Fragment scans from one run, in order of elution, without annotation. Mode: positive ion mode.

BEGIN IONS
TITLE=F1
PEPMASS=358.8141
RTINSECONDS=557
190.904 100
217.906 61
163.074 59
191.090 50
105.032 48
317.879 46
178.902 42
184.894 42
217.029 39
324.814 39
END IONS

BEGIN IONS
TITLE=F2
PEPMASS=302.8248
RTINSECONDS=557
113.066 100
284.817 66
261.907 63
151.076 62
106.954 55
256.855 46
301.190 46
251.919 44
267.128 35
241.891 33
END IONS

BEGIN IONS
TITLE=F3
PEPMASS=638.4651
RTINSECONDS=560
173.155 100
638.459 71
115.111 69
231.199 60
243.192 58
426.297 46
386.811 45
243.176 44
630.464 43
635.440 43
END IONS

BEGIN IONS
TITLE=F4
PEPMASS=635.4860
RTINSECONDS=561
173.156 100
635.484 74
115.112 42
231.194 41
272.204 40
291.227 37
214.152 35
299.243 33
627.973 31
633.464 27
END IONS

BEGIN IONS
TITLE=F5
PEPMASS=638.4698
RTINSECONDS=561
115.110 100
638.464 69
173.154 57
214.154 44
269.714 44
446.315 44
503.353 42
174.157 41
272.202 41
101.063 39
END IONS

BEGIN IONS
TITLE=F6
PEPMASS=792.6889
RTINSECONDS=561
792.693 100
283.259 64
295.268 59
790.682 55
309.279 41
311.297 36
307.271 35
419.988 34
422.325 34
168.037 33
END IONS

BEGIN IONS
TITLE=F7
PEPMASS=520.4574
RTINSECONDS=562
190.899 100
226.978 74
292.834 73
171.164 65
90.994 61
171.136 55
227.142 54
351.282 53
329.242 51
352.901 49
END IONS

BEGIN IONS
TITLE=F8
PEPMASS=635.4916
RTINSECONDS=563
214.158 100
173.152 62
635.499 59
115.113 57
301.898 49
278.720 45
279.225 41
632.481 40
173.189 39
241.198 39
END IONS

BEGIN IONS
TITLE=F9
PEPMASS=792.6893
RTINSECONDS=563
283.263 100
790.583 42
226.955 38
792.700 38
117.089 37
790.661 35
711.783 32
297.277 30
330.311 30
99.080 29
END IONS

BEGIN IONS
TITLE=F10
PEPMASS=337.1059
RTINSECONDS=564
337.105 100
195.123 64
239.239 59
133.014 58
151.100 52
272.808 50
335.313 46
90.976 42
335.342 36
267.869 32
END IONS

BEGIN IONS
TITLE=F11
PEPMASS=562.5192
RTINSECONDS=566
226.952 100
562.515 65
280.257 47
284.823 36
560.799 35
184.910 34
184.887 33
298.278 33
263.230 32
427.888 32
END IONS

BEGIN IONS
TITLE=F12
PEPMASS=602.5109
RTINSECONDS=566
602.512 100
191.032 29
125.132 26
599.471 26
139.114 22
158.966 22
410.762 22
96.919 21
242.912 21
148.938 19
END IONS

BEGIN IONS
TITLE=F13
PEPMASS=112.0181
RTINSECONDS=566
109.517 100
END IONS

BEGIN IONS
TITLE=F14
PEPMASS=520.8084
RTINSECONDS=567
216.926 100
518.459 74
284.180 72
190.897 60
226.953 59
178.174 54
350.831 49
173.155 48
294.107 47
496.743 45
END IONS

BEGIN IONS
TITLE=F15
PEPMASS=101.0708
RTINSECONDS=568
101.073 100
82.704 38
END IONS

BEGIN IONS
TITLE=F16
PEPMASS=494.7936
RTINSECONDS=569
250.256 100
184.889 59
478.462 42
216.927 33
123.121 29
158.972 26
268.276 25
278.294 23
478.518 23
168.917 23
END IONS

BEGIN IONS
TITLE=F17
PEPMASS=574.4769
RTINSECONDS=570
338.816 100
261.221 97
415.791 85
109.101 80
93.070 76
190.014 76
182.886 75
297.198 75
190.902 71
537.448 68
END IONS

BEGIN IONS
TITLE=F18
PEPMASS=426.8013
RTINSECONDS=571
165.091 100
87.100 36
283.879 34
258.891 32
90.975 31
109.066 30
357.871 30
92.979 29
120.989 27
310.837 27
END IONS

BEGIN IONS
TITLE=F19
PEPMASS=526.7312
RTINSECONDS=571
190.904 100
184.889 99
121.076 46
133.078 46
285.264 45
291.886 45
91.076 42
507.475 41
509.744 41
90.983 40
END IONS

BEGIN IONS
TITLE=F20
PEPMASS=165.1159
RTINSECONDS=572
149.086 100
124.087 97
107.063 56
101.962 55
118.964 52
125.070 50
165.112 41
74.922 37
125.106 32
END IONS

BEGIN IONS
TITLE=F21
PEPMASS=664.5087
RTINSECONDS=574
173.152 100
115.113 92
407.298 44
117.095 44
278.728 44
424.818 43
133.120 42
241.208 40
243.185 40
475.843 40
END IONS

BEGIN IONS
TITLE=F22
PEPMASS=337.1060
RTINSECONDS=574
111.087 100
132.991 73
149.076 73
181.943 70
315.869 66
256.912 63
252.139 57
248.218 55
END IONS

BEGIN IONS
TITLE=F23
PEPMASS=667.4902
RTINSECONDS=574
302.213 100
665.530 87
115.111 86
317.702 70
99.082 69
214.158 67
158.968 64
327.877 64
284.821 60
173.159 58
END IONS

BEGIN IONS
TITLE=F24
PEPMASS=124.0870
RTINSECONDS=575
124.088 100
84.079 10
END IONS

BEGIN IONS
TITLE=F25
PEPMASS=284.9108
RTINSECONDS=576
261.901 100
148.131 91
178.966 64
216.923 61
217.079 57
80.948 56
240.230 55
116.973 53
218.922 51
80.960 48
END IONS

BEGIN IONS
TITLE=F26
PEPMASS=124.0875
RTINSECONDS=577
124.087 100
82.943 7
END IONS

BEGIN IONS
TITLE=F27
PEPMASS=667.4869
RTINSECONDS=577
173.155 100
115.113 69
243.180 64
231.198 63
101.098 56
214.156 55
117.092 53
667.484 45
313.204 40
447.289 40
END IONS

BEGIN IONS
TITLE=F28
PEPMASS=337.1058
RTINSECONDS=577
337.104 100
221.057 34
87.043 28
117.962 25
203.157 25
184.892 24
191.131 23
255.137 22
327.827 21
90.972 19
END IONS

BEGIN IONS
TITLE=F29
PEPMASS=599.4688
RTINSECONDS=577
411.363 100
412.366 31
97.102 23
233.029 14
147.015 14
284.824 14
253.197 14
279.877 14
150.102 13
168.048 13
END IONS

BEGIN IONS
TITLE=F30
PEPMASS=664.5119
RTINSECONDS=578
173.156 100
269.721 91
117.091 68
664.513 54
116.115 46
656.002 45
115.080 41
214.156 38
115.112 37
233.178 34
END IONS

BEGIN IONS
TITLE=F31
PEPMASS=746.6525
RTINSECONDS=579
309.280 100
227.206 39
292.189 38
744.743 36
99.082 35
295.263 35
283.260 34
252.883 31
702.617 31
310.280 30
END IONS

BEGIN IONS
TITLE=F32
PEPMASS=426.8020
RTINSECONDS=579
90.978 100
89.061 57
113.137 57
284.814 55
252.874 52
303.001 51
91.980 50
133.085 50
185.890 50
216.014 45
END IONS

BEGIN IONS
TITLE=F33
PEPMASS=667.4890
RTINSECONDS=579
173.155 100
667.498 99
115.115 82
214.155 71
226.954 67
664.519 58
117.089 48
81.032 47
284.820 43
281.202 38
END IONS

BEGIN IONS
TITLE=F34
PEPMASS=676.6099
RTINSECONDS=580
676.608 100
283.262 91
216.903 28
255.232 28
171.141 27
298.732 25
358.830 25
446.715 25
205.006 24
291.210 23
END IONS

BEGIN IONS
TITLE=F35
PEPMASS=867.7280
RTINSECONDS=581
283.262 100
867.741 68
311.293 58
242.856 40
449.838 39
177.125 37
459.157 36
271.008 35
270.252 34
272.897 34
END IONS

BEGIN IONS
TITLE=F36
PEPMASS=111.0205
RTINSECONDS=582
109.018 100
END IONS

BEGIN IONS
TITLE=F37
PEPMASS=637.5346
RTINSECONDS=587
637.535 100
185.157 38
342.904 31
267.095 27
634.529 27
107.970 25
285.821 25
355.269 23
295.005 22
184.870 22
END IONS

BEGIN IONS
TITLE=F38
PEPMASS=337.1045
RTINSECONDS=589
337.105 100
115.080 55
320.294 49
216.933 47
203.182 43
319.192 43
158.968 40
132.991 36
197.038 26
200.956 26
END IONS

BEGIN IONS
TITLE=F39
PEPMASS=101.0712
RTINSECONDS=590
101.072 100
END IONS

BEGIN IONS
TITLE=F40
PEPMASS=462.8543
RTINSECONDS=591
226.952 100
158.965 80
200.958 51
352.804 50
90.976 48
132.989 45
227.959 45
282.885 45
285.042 43
191.065 41
END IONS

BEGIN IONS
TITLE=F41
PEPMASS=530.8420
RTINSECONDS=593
226.950 100
158.966 34
418.880 21
107.966 21
161.161 20
415.251 20
243.941 19
268.152 18
202.989 17
316.848 17
END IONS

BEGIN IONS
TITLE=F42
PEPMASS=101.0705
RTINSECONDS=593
101.071 100
83.784 28
END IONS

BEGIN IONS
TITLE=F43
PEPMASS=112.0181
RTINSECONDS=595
100.011 100
97.015 47
106.017 43
94.939 33
110.019 32
100.965 22
END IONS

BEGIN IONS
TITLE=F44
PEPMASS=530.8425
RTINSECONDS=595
226.951 100
528.646 33
200.953 28
462.876 26
90.980 25
463.800 23
243.843 23
313.876 23
184.886 21
466.664 20
END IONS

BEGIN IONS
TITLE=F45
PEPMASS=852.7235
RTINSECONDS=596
226.953 100
850.157 30
137.117 29
808.012 29
488.779 27
223.948 27
578.834 26
642.729 26
694.834 26
200.956 25
END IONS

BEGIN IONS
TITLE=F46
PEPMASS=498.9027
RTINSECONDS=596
226.955 100
158.965 47
362.923 37
430.922 28
496.842 27
430.957 25
90.978 22
479.414 20
451.864 19
140.071 19
END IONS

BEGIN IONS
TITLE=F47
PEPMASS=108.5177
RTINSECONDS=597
98.014 100
106.016 80
97.009 80
88.010 21
88.024 18
97.028 17
100.012 17
79.017 17
90.947 15
74.937 14
END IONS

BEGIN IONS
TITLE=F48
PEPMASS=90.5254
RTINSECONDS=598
88.023 100
79.017 69
89.005 15
80.015 13
87.917 8
87.933 1
END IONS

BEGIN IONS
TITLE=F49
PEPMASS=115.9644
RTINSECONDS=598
97.952 100
115.967 88
97.971 72
96.945 63
98.958 48
END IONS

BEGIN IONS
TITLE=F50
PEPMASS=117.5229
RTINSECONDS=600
96.011 100
114.956 94
114.022 90
103.955 72
90.945 62
78.960 9
END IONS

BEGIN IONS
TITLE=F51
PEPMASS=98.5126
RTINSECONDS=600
87.004 100
96.009 86
88.024 26
95.011 13
97.009 10
79.017 8
90.009 7
93.041 6
89.016 5
95.898 4
END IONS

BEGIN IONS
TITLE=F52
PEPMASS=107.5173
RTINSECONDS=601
90.948 100
96.005 70
95.014 52
88.006 47
87.006 45
88.992 44
98.008 41
88.953 38
97.009 38
99.015 35
END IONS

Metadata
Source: Homo sapiens
MS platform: maXis
Study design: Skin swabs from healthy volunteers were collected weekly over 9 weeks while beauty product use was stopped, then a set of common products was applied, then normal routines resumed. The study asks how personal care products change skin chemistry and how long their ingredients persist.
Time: week 1.5
Clinical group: healthy
Treatment: no beauty products
Method: C18 positive ESI, maXis Q-TOF
Material: skin swab, Foot
Data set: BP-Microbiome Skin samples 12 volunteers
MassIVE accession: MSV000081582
